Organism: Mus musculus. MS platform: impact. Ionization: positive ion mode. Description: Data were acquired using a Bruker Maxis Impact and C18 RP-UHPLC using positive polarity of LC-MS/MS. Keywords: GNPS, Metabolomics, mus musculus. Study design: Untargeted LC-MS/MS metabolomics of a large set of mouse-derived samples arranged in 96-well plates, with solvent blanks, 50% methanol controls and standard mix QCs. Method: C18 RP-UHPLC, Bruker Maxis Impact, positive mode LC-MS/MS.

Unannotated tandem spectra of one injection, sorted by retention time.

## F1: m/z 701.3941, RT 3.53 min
| m/z | rel. int. |
|---|---|
| 622.0192 | 5 |
| 644.0116 | 24 |
| 701.3887 | 100 |

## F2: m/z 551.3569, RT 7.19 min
| m/z | rel. int. |
|---|---|
| 98.9835 | 5 |
| 367.3185 | 19 |
| 368.3199 | 6 |
| 551.3569 | 100 |

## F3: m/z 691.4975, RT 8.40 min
| m/z | rel. int. |
|---|---|
| 691.4965 | 100 |
| 691.5835 | 2 |

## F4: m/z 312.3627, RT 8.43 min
| m/z | rel. int. |
|---|---|
| 268.3019 | 5 |
| 270.2782 | 5 |
| 312.3635 | 100 |

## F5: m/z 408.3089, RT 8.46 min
| m/z | rel. int. |
|---|---|
| 81.0195 | 19 |
| 94.0280 | 32 |
| 108.0421 | 10 |
| 122.0591 | 8 |
| 127.0233 | 11 |
| 136.0739 | 11 |
| 150.0892 | 16 |
| 164.1034 | 18 |
| 178.1216 | 29 |
| 179.1267 | 9 |
| 192.1378 | 16 |
| 206.1523 | 21 |
| 220.1686 | 8 |
| 221.1765 | 7 |
| 236.1602 | 10 |
| 250.1783 | 100 |
| 251.1839 | 10 |
| 266.1741 | 9 |

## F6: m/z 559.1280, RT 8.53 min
| m/z | rel. int. |
|---|---|
| 208.0344 | 5 |
| 223.0622 | 5 |
| 224.0638 | 6 |
| 225.0603 | 4 |
| 227.0396 | 4 |
| 287.0061 | 5 |
| 299.0618 | 4 |
| 300.0668 | 3 |
| 301.0586 | 9 |
| 357.0706 | 12 |
| 358.0696 | 3 |
| 559.1324 | 100 |

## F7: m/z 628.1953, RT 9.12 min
| m/z | rel. int. |
|---|---|
| 167.0574 | 8 |
| 223.0650 | 56 |
| 224.0647 | 7 |
| 225.0430 | 26 |
| 266.9996 | 18 |
| 281.0518 | 17 |
| 282.0529 | 7 |
| 285.0111 | 35 |
| 286.0094 | 12 |
| 299.0622 | 43 |
| 300.0620 | 13 |
| 355.0698 | 100 |
| 356.0715 | 45 |
| 357.0688 | 19 |
| 359.0271 | 32 |
| 360.0307 | 8 |
| 371.0997 | 29 |
| 429.0891 | 8 |

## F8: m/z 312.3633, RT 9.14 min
| m/z | rel. int. |
|---|---|
| 268.2991 | 7 |
| 310.3066 | 5 |
| 312.3643 | 100 |

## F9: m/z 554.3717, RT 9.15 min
| m/z | rel. int. |
|---|---|
| 550.6348 | 5 |
| 551.3298 | 7 |
| 551.3928 | 5 |
| 551.6328 | 42 |
| 552.6432 | 13 |
| 554.3713 | 100 |

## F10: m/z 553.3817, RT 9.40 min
| m/z | rel. int. |
|---|---|
| 296.2576 | 5 |
| 298.3496 | 4 |
| 550.6286 | 100 |
| 551.6317 | 45 |
| 553.3817 | 97 |

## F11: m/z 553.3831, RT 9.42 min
| m/z | rel. int. |
|---|---|
| 282.2827 | 8 |
| 550.6292 | 93 |
| 551.3538 | 5 |
| 551.6319 | 73 |
| 553.3819 | 100 |

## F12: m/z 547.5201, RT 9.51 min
| m/z | rel. int. |
|---|---|
| 210.1869 | 100 |
| 282.2843 | 41 |
| 298.3542 | 35 |
| 545.3896 | 67 |

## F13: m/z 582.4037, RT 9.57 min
| m/z | rel. int. |
|---|---|
| 558.0182 | 5 |
| 582.4023 | 100 |

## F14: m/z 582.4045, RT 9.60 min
| m/z | rel. int. |
|---|---|
| 558.0160 | 3 |
| 582.4032 | 100 |

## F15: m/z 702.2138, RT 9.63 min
| m/z | rel. int. |
|---|---|
| 149.0450 | 12 |
| 223.0638 | 55 |
| 225.0433 | 19 |
| 267.0003 | 9 |
| 281.0547 | 12 |
| 285.0103 | 28 |
| 297.0844 | 12 |
| 299.0644 | 53 |
| 300.0646 | 17 |
| 341.0188 | 14 |
| 355.0708 | 100 |
| 356.0700 | 38 |
| 357.0695 | 22 |
| 359.0294 | 47 |
| 360.0290 | 11 |
| 371.1010 | 23 |
| 372.0997 | 12 |
| 429.0879 | 29 |

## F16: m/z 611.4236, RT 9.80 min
| m/z | rel. int. |
|---|---|
| 609.3413 | 8 |
| 609.4049 | 2 |
| 611.4254 | 100 |

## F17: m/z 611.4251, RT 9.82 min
| m/z | rel. int. |
|---|---|
| 609.3454 | 4 |
| 611.4253 | 100 |

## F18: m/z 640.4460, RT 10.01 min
| m/z | rel. int. |
|---|---|
| 173.1541 | 3 |
| 640.4429 | 100 |

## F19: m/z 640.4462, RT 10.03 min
| m/z | rel. int. |
|---|---|
| 639.4204 | 3 |
| 640.4453 | 100 |

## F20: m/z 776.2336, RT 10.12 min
| m/z | rel. int. |
|---|---|
| 149.0447 | 9 |
| 223.0632 | 39 |
| 225.0424 | 18 |
| 267.0007 | 11 |
| 281.0518 | 18 |
| 285.0113 | 21 |
| 297.0847 | 12 |
| 299.0639 | 29 |
| 341.0172 | 10 |
| 355.0675 | 100 |
| 356.0714 | 39 |
| 357.0697 | 18 |
| 359.0277 | 45 |
| 360.0300 | 17 |
| 371.1004 | 31 |
| 429.0889 | 29 |
| 431.0860 | 10 |
| 445.1176 | 11 |

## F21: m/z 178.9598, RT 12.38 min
| m/z | rel. int. |
|---|---|
| 113.9644 | 44 |
| 125.9865 | 9 |
| 128.9514 | 17 |
| 131.9743 | 21 |
| 139.9641 | 6 |
| 140.9515 | 17 |
| 141.9588 | 100 |
| 142.9619 | 7 |
| 143.9971 | 10 |
| 146.9614 | 9 |
| 149.9413 | 6 |
| 150.0145 | 7 |
| 157.9737 | 7 |
| 158.9613 | 18 |
| 159.9695 | 100 |
| 160.9700 | 7 |
| 163.9404 | 8 |
| 176.9722 | 10 |
